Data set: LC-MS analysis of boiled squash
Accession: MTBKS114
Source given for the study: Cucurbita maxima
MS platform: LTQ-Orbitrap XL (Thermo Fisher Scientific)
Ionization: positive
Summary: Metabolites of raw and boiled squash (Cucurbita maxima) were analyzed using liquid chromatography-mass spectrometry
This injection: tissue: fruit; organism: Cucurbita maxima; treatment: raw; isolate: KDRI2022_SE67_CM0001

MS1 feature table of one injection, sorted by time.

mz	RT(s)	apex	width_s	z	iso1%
393.154	1258	6.3e5	8	1	20
511.217	1258	2.3e5	8	1	24
375.144	1258	2.3e5	8	1	19
493.207	1258	1.2e5	8	1	27
695.252	1258	1.2e5	8	1	31
457.185	1258	9.9e4	8	-	-
414.233	1259	2.0e5	8	1	15
235.176	1259	1.2e5	10	-	-
400.233	1261	6.1e5	8	1	19
428.264	1261	2.1e5	8	1	25
542.259	1261	2.1e5	6	1	26
345.170	1261	1.8e5	8	1	15
492.244	1261	1.8e5	8	1	20
1001.515	1261	1.4e5	8	2	107
662.302	1261	1.2e5	8	1	34
327.159	1261	1.0e5	8	1	17
303.159	1261	9.3e4	10	1	20
383.217	1261	8.2e4	8	-	-
383.196	1261	7.2e4	10	-	-
383.192	1261	6.7e4	6	-	-
405.188	1263	3.9e5	8	1	17
991.480	1263	2.5e5	8	1	52
782.432	1263	1.3e5	8	1	39
787.388	1263	1.3e5	8	1	45
365.196	1263	9.5e4	8	1	17
765.406	1263	8.0e4	6	-	-
351.216	1263	7.0e4	8	1	19
421.162	1263	6.6e4	8	-	-
748.302	1266	3.9e5	7	1	31
731.276	1266	2.8e5	7	1	30
551.212	1266	1.5e5	7	1	25
538.213	1266	9.8e4	8	-	-
753.257	1266	8.3e4	7	-	-
282.097	1266	7.4e4	10	-	-
762.354	1266	7.1e4	8	1	50
219.101	1267	1.8e5	8	-	-
546.291	1267	1.5e5	10	1	23
367.211	1267	9.7e4	7	-	-
209.154	1269	3.3e5	9	1	10
143.070	1269	2.8e5	7	-	-
398.202	1269	2.7e5	12	1	17
211.133	1269	2.0e5	7	-	-
413.178	1269	1.6e5	7	-	-
235.185	1269	1.5e5	72	1	16
183.092	1269	1.5e5	7	-	-
540.244	1269	1.2e5	8	1	33
193.122	1269	7.0e4	9	-	-
409.183	1271	2.3e5	9	1	21
363.165	1271	2.1e5	10	1	16
432.259	1271	8.6e4	7	-	-
359.170	1271	6.8e4	7	-	-
385.185	1273	1.8e5	9	1	18
205.122	1273	1.1e5	9	-	-
511.178	1273	8.4e4	7	-	-
718.274	1273	8.2e4	7	1	36
352.160	1274	1.7e5	9	1	11
446.195	1274	9.5e4	9	-	-
564.359	1274	9.4e4	9	-	-
464.206	1276	2.5e5	9	1	19
681.276	1276	1.7e5	9	1	43
147.044	1276	8.1e4	7	-	-
460.181	1276	7.6e4	7	-	-
691.317	1278	4.9e5	9	1	34
276.126	1278	4.4e5	9	1	12
708.344	1278	4.2e5	9	1	34
798.302	1278	1.3e5	9	1	45
399.654	1278	8.7e4	7	2	39
713.299	1278	7.2e4	9	1	28
673.306	1280	5.5e5	9	1	35
218.102	1280	3.7e5	9	1	9
683.292	1280	2.8e5	12	1	38
657.312	1280	2.2e5	9	1	31
449.192	1280	8.3e4	12	1	22
674.338	1280	6.8e4	9	1	37
389.217	1281	4.1e5	11	1	18
429.209	1281	2.8e5	12	1	19
278.259	1281	9.0e4	9	-	-
495.183	1283	2.8e5	9	1	25
207.138	1283	2.3e5	9	1	18
490.228	1283	1.4e5	9	1	24
455.191	1283	1.3e5	7	-	-
243.123	1285	6.1e5	7	1	12
207.102	1285	6.0e5	7	1	12
427.157	1285	3.5e5	9	1	23
809.344	1285	1.4e5	7	-	-
165.091	1285	1.4e5	7	-	-
405.175	1285	1.3e5	7	1	22
1012.499	1285	1.3e5	9	2	99
826.370	1285	1.2e5	7	-	-
222.065	1285	7.9e4	7	-	-
235.175	1287	1.6e5	24	-	-
665.282	1288	2.2e5	10	1	37
611.161	1288	6.6e4	8	-	-
464.206	1293	1.7e5	8	1	25
512.206	1293	1.6e5	6	1	21
446.195	1293	6.5e4	8	-	-
854.399	1295	8.3e4	8	1	51
227.164	1297	1.0e5	13	1	9
402.212	1298	2.9e5	9	1	20
430.243	1298	1.9e5	7	1	20
